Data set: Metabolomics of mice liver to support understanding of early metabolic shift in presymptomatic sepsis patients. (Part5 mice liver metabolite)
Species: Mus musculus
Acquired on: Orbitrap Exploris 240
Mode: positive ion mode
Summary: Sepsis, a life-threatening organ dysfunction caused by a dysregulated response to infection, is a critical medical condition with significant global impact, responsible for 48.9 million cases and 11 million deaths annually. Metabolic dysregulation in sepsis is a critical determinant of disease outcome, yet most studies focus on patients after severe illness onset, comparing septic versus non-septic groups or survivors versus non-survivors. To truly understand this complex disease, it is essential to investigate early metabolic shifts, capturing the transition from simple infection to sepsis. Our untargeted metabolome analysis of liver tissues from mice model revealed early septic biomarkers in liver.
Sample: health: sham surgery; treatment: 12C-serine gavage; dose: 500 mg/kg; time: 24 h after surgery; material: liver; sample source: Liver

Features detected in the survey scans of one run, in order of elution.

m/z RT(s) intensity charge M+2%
97.101 479 5.3e5 - -
177.127 479 5.1e5 - -
179.107 479 4.6e5 - -
277.179 479 3.2e5 - -
203.128 479 2.2e5 - -
309.204 479 5.8e5 - -
187.148 479 3.5e5 - -
205.159 479 3.0e5 - -
249.185 480 5.9e5 - -
213.185 480 2.1e5 - -
209.154 480 1.2e6 - -
225.196 480 1.2e6 - -
228.269 480 8.4e5 - -
171.138 480 5.0e5 - -
213.148 480 3.1e5 - -
116.107 480 1.8e5 - -
285.206 481 2.7e5 - -
181.122 481 2.5e5 - -
267.195 481 2.3e5 - -
279.232 481 2.1e5 - -
874.879 481 2.0e5 - -
307.188 481 1.8e5 - -
376.298 482 6.2e5 - -
295.190 482 4.2e5 - -
369.384 482 3.7e5 - -
299.062 482 3.1e5 - -
297.243 482 2.4e5 - -
500.379 482 2.0e5 - -
313.077 482 1.9e5 - -
198.185 483 3.9e5 - -
341.305 483 2.2e5 - -
281.247 483 1.6e5 - -
388.254 483 1.4e5 - -
288.290 483 9.7e5 - -
384.275 483 3.2e5 - -
217.106 483 1.6e5 - -
227.201 484 8.1e5 - -
258.206 484 3.1e5 - -
88.968 484 2.2e5 - -
683.294 484 1.8e5 - -
302.269 484 1.4e6 - -
446.254 484 7.8e5 - -
437.194 484 6.4e5 - -
119.086 484 5.6e5 - -
184.170 484 3.7e5 - -
319.175 484 3.6e5 - -
281.138 484 3.6e5 - -
183.174 484 1.6e5 - -
123.080 484 1.4e5 - -
381.298 485 9.6e5 - -
219.138 485 8.7e5 - -
616.177 485 6.5e5 - -
359.316 485 4.3e5 - -
173.154 485 3.8e5 - -
271.188 485 2.9e5 - -
223.169 485 2.6e5 - -
255.157 485 1.8e5 - -
119.959 485 1.6e5 - -
83.060 485 1.3e5 - -
254.212 486 5.3e5 - -
620.364 486 3.9e5 - -
272.222 486 2.9e5 - -
117.091 486 1.8e5 - -
215.164 486 1.6e5 - -
230.248 486 8.2e5 - -
371.316 486 1.4e5 - -
186.149 486 1.3e5 - -
214.253 487 4.4e5 - -
283.188 487 3.2e5 - -
225.128 487 2.8e5 - -
193.159 487 2.2e5 - -
100.076 487 1.5e5 - -
189.112 488 7.5e5 - -
129.055 488 6.9e5 - -
253.180 488 4.4e5 - -
111.044 488 2.8e5 - -
331.217 488 2.7e5 - -
153.091 488 1.4e5 - -
249.146 488 8.9e5 - -
706.328 488 5.3e5 - -
177.127 488 3.8e5 - -
143.070 488 3.7e5 - -
353.266 488 3.5e5 - -
153.127 488 3.3e5 - -
430.347 488 3.2e5 - -
200.237 488 3.0e5 - -
219.174 488 2.8e5 - -
244.191 488 2.3e5 - -
149.132 488 2.2e5 - -
185.154 488 1.3e5 - -
85.065 488 1.3e5 - -
278.209 489 1.2e6 1 -
221.117 489 1.2e6 - -
277.180 489 1.0e6 - -
310.235 489 8.0e5 - -
135.117 489 4.0e5 - -
294.206 489 3.8e5 - -
149.060 489 2.8e5 - -
253.141 489 2.7e5 - -
141.091 489 1.4e5 - -
